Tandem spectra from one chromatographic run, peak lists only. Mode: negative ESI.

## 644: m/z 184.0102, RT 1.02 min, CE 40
moz = [95.061,131.013,134.944,163.809,184.009]
int = [74.9,80.5,69.8,69.7,100.0]

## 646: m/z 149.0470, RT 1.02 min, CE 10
moz = [61.988,63.993,149.047]
int = [64.4,63.9,100.0]

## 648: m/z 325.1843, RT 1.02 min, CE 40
moz = [183.012,201.071,202.079,203.087,244.954,302.972,325.184]
int = [14.7,33.2,100.0,93.8,4.0,4.0,43.5]

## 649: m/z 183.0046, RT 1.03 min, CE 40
moz = [61.988,83.025,183.005]
int = [19.2,16.8,100.0]

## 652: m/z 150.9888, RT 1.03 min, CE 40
moz = [65.148,90.839,135.268,150.989]
int = [6.3,6.3,4.8,100.0]

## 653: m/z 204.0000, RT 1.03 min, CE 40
moz = [59.014,61.988,200.785,201.072,202.079]
int = [4.2,67.7,3.5,26.0,100.0]

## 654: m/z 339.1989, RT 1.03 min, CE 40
moz = [58.953,183.013,201.071,202.079,203.087,309.098,339.200]
int = [4.4,20.2,29.2,88.7,100.0,3.7,47.9]

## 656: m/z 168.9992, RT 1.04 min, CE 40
moz = [76.970,94.981,130.986,150.989,152.968]
int = [10.5,6.1,5.2,100.0,32.3]

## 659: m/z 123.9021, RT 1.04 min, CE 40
moz = [79.958,123.902]
int = [15.9,100.0]

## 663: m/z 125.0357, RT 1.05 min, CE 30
moz = [52.274,59.014,125.035]
int = [13.0,100.0,35.4]

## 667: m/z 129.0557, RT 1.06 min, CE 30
moz = [60.504,82.683,88.287]
int = [83.5,100.0,78.6]

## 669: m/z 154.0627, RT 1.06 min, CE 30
moz = [51.962,103.905,112.052,119.022,137.113,154.063]
int = [54.3,55.7,79.8,59.2,56.0,100.0]

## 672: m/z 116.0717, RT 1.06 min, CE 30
moz = [99.926,116.072]
int = [23.6,100.0]

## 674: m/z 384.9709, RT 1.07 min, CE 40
moz = [61.989,201.072,202.079,202.979,203.087]
int = [4.6,29.6,100.0,4.4,95.7]

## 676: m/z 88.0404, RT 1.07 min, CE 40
moz = [51.489,54.052,88.040]
int = [3.2,2.9,100.0]

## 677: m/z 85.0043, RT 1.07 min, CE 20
moz = [58.665,76.689]
int = [92.2,100.0]

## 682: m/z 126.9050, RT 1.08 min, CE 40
moz = [50.420,56.545,59.014,59.054,126.905]
int = [1.6,1.7,3.6,1.4,100.0]

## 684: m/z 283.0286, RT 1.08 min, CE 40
moz = [59.014,111.909,201.026,201.072,202.079,202.979,203.087]
int = [18.0,2.9,15.1,34.9,100.0,5.1,97.7]

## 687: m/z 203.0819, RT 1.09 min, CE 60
moz = [59.014,79.996,110.086,146.986,201.072]
int = [100.0,3.3,3.5,3.3,26.0]

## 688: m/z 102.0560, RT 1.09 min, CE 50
moz = [55.495,61.988,66.940,102.056]
int = [40.0,100.0,44.3,51.7]

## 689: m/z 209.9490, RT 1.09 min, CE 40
moz = [54.073,61.988,84.990,201.073,202.079,203.087,209.949]
int = [4.7,96.1,23.0,25.8,100.0,87.7,30.5]

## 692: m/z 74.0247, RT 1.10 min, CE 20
moz = [50.398,66.245,69.286,74.025]
int = [3.5,3.1,3.2,100.0]

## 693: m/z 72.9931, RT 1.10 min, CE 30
moz = [72.560,72.993,73.029,73.472]
int = [3.2,11.1,100.0,3.0]

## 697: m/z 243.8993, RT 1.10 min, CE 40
moz = [61.988,197.907,201.071,202.079,203.087,243.900]
int = [61.3,11.5,34.1,100.0,82.8,7.9]

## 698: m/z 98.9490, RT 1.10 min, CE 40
moz = [59.014,77.508,86.513,98.949]
int = [7.3,3.0,2.9,100.0]

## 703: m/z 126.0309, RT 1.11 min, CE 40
moz = [59.014,83.811,126.031]
int = [20.8,17.1,100.0]

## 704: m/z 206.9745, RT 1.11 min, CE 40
moz = [61.988,89.891,201.071,201.092,202.079,203.087]
int = [64.1,4.2,28.7,4.8,100.0,93.4]

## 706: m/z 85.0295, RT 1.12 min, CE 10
moz = [57.994,85.030]
int = [70.7,100.0]

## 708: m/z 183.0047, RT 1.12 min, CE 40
moz = [61.989,83.025,137.013,139.077,183.005]
int = [14.8,21.3,17.4,100.0,58.6]

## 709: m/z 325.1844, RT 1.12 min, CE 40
moz = [84.887,183.012,201.072,202.079,203.087,325.185]
int = [4.9,24.0,35.4,99.8,100.0,50.4]

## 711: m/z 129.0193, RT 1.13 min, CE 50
moz = [67.652,125.241]
int = [90.0,100.0]

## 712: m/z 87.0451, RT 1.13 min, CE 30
moz = [54.266,85.077,87.045]
int = [39.5,36.6,100.0]

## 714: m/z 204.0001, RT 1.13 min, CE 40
moz = [61.988,70.974,124.143,167.850,201.071,202.079]
int = [66.3,4.0,4.0,3.8,34.4,100.0]

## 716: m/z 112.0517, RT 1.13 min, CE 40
moz = [86.975]
int = [100.0]

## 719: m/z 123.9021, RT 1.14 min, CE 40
moz = [59.014,79.957,102.051,123.902]
int = [5.8,21.8,4.6,100.0]

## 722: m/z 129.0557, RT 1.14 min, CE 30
moz = [50.644,58.870,61.059,61.229,75.497]
int = [89.0,80.5,83.2,76.2,100.0]

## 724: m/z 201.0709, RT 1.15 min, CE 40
moz = [59.014,157.035,159.015,201.072]
int = [100.0,3.9,2.7,5.4]

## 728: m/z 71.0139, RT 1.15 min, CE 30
moz = [54.428,57.499,60.689,71.014]
int = [27.8,32.0,29.7,100.0]

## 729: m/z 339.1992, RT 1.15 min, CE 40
moz = [58.933,73.045,105.064,113.910,124.876,134.905,183.012,201.071,202.079,202.103,203.087,339.199]
int = [4.9,4.0,4.1,4.0,4.4,4.5,24.3,34.8,100.0,6.6,83.9,47.8]

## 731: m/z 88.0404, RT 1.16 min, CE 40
moz = [61.313,62.359,88.040]
int = [2.8,3.2,100.0]

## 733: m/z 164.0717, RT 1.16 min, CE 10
moz = [53.971,66.023,164.072]
int = [73.8,71.3,100.0]

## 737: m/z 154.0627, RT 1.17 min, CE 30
moz = [52.541,95.685,106.272,106.340,154.063]
int = [73.7,78.2,83.6,79.8,100.0]

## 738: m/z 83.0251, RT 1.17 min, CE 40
moz = [61.134,61.763,62.817,68.002,70.647,79.069,83.025]
int = [1.6,1.5,1.5,5.3,1.8,1.5,100.0]

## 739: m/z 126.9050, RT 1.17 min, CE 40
moz = [59.014,63.662,126.905]
int = [4.9,1.6,100.0]

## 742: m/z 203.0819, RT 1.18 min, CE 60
moz = [59.014,73.069,201.071]
int = [100.0,3.8,30.1]

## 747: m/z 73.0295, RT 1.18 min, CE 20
moz = [50.472,57.116,61.083]
int = [82.8,100.0,83.7]

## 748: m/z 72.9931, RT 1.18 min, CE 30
moz = [50.713,69.717,72.993]
int = [23.0,21.7,100.0]

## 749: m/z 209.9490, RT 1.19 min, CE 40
moz = [60.951,61.988,84.991,165.028,201.072,202.079,203.087,209.950]
int = [4.3,74.9,16.6,3.4,28.2,100.0,86.0,23.8]

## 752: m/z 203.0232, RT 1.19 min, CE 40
moz = [59.014,201.072,203.024]
int = [100.0,27.7,10.6]

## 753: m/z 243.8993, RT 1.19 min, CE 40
moz = [61.988,197.907,201.072,202.079,203.087,243.901]
int = [40.9,6.8,34.5,100.0,81.6,7.3]

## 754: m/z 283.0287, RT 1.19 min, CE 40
moz = [59.014,201.026,201.072,202.056,202.079,203.087,218.921]
int = [20.5,16.6,28.1,7.0,100.0,80.5,3.4]

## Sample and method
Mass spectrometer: Thermo Orbitrap Exploris 120
Sample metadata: run type: pooled QC; method: QC scan range m/z 70-1050; material: Colon; chromatography: HILIC; Atlantis Premier BEH Z-HILIC Column (2.1 × 100 mm, 1.7 μm)
Data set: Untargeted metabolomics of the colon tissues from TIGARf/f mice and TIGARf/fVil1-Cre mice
